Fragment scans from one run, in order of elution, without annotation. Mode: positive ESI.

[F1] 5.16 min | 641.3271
224.0658 ... 100
337.1497 ... 68
212.0658 ... 35
315.1681 ... 16
349.1499 ... 11
338.1517 ... 6
225.0686 ... 5

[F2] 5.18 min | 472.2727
449.2564 ... 100
431.2451 ... 76
80.9484 ... 49
413.2366 ... 29
450.2600 ... 14
467.2699 ... 13
95.0859 ... 8
193.8831 ... 7
74.9232 ... 6
117.0011 ... 6

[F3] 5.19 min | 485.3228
485.3300 ... 100
162.1121 ... 12
77.8942 ... 7
99.0053 ... 6
107.0607 ... 6

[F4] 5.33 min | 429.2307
287.2000 ... 100
411.3282 ... 65
75.0271 ... 57
109.1016 ... 41
95.0860 ... 41
135.1174 ... 37
249.1606 ... 36
55.0551 ... 36
69.0704 ... 35
387.8286 ... 35
159.1167 ... 35
225.1671 ... 34
199.1474 ... 32
311.8391 ... 31
250.2372 ... 31
177.0745 ... 31
177.1284 ... 30
93.0699 ... 29
135.1778 ... 28
107.0858 ... 25

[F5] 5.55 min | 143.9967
84.9603 ... 100
122.0194 ... 92
79.0185 ... 46
121.9664 ... 41
88.0236 ... 39
102.9706 ... 21
120.9811 ... 17
56.9656 ... 10
134.0125 ... 7
120.0236 ... 6
70.0132 ... 6
97.0079 ... 5
103.9558 ... 4
116.0018 ... 4
120.9645 ... 3

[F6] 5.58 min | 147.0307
124.0151 ... 100
123.9646 ... 27
142.0257 ... 11
130.0286 ... 9
147.0313 ... 6
97.0083 ... 6
64.9279 ... 6
91.0546 ... 5
72.0815 ... 5
122.0193 ... 5
119.0856 ... 4
105.0707 ... 4
119.0493 ... 4
104.9088 ... 3

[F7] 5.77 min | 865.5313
80.9485 ... 100
473.2404 ... 35
437.2627 ... 20
474.2425 ... 6
82.9455 ... 5
438.2646 ... 4
473.3115 ... 4

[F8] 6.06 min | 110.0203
87.0046 ... 100
96.0098 ... 17
67.0550 ... 9
97.0100 ... 8
88.0045 ... 7
81.0705 ... 4
77.9992 ... 4
68.9435 ... 4

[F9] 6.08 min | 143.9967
84.9603 ... 100
122.0194 ... 57
121.9663 ... 42
88.0238 ... 42
79.0185 ... 41
102.9708 ... 27
56.9657 ... 10
120.9811 ... 10
134.0127 ... 7
62.9298 ... 7
116.0022 ... 5
97.0078 ... 5
97.0287 ... 4
70.0135 ... 4
120.9654 ... 4
103.9559 ... 3
143.9970 ... 3

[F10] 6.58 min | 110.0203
87.0046 ... 100
96.0098 ... 15
67.0549 ... 13
88.0050 ... 8
97.0099 ... 5
77.9994 ... 5
81.0705 ... 4
69.0707 ... 4
90.9485 ... 3
72.9376 ... 3

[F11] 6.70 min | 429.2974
429.2960 ... 100
149.0961 ... 15
152.8789 ... 4
249.8069 ... 4
191.1064 ... 4
139.0564 ... 4
52.9620 ... 3

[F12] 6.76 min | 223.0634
223.0636 ... 100
109.1016 ... 52
81.0707 ... 29
205.1584 ... 28
107.0854 ... 27
95.0862 ... 25
202.9317 ... 24
130.9174 ... 23
77.9628 ... 23
51.8945 ... 19
51.9051 ... 18

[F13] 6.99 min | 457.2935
457.2885 ... 100
115.0368 ... 22
439.2745 ... 5
201.1614 ... 5
172.9556 ... 5

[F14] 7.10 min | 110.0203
87.0046 ... 100
96.0098 ... 20
88.0049 ... 6
97.0100 ... 6
77.9993 ... 5
72.9379 ... 4
67.0549 ... 4

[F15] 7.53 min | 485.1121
485.1126 ... 100
373.2281 ... 3
229.2193 ... 3
311.6816 ... 3
68.9011 ... 3

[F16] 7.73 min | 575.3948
120.9663 ... 100
164.0082 ... 66
534.3689 ... 10
233.2548 ... 3

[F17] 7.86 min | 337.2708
337.2705 ... 100
189.0054 ... 24
64.9783 ... 10
203.0207 ... 9
174.9896 ... 9
104.8688 ... 8
301.7025 ... 8
88.1164 ... 7
58.0355 ... 6
55.9791 ... 6
65.0341 ... 6

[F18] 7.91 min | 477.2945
477.2952 ... 100
341.2438 ... 13
159.9885 ... 7
125.8913 ... 7

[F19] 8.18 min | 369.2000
301.2115 ... 100
302.2149 ... 18
90.9773 ... 14
211.8858 ... 6
93.0641 ... 5
78.9241 ... 5

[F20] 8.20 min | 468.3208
468.3199 ... 100
319.2597 ... 19
172.0498 ... 10
173.0575 ... 6
213.0892 ... 5
319.2279 ... 4
220.9420 ... 4
128.8978 ... 4

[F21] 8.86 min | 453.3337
453.3335 ... 100
292.2156 ... 4
98.9362 ... 4
111.8550 ... 3
61.9987 ... 3

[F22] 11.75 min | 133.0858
64.9280 ... 100
123.9647 ... 81
89.0601 ... 53
89.0027 ... 14
98.0078 ... 12
62.9298 ... 7

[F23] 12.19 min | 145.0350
122.0194 ... 100
84.9602 ... 15
121.9664 ... 13
97.0080 ... 9
145.0350 ... 4
102.9706 ... 4

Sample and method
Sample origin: Rattus norvegicus
Instrument: Q Exactive
Study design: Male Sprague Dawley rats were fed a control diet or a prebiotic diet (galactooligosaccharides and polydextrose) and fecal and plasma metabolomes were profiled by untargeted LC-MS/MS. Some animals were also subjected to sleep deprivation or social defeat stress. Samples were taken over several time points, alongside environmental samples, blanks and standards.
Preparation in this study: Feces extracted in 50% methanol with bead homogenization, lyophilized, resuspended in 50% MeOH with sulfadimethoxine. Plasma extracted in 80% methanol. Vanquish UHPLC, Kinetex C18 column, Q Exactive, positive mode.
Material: feces
Method: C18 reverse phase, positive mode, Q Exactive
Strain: Sprague Dawley
Sleep: ad libitum
Latitude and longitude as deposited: 42.06 N, 87.67 W
Time: time point 4
Extract: methanol-water methanol-water (1:1)
Treatment: prebiotic diet (GOS and polydextrose)
Study: ONR Primary - Stool and Plasma
Keywords: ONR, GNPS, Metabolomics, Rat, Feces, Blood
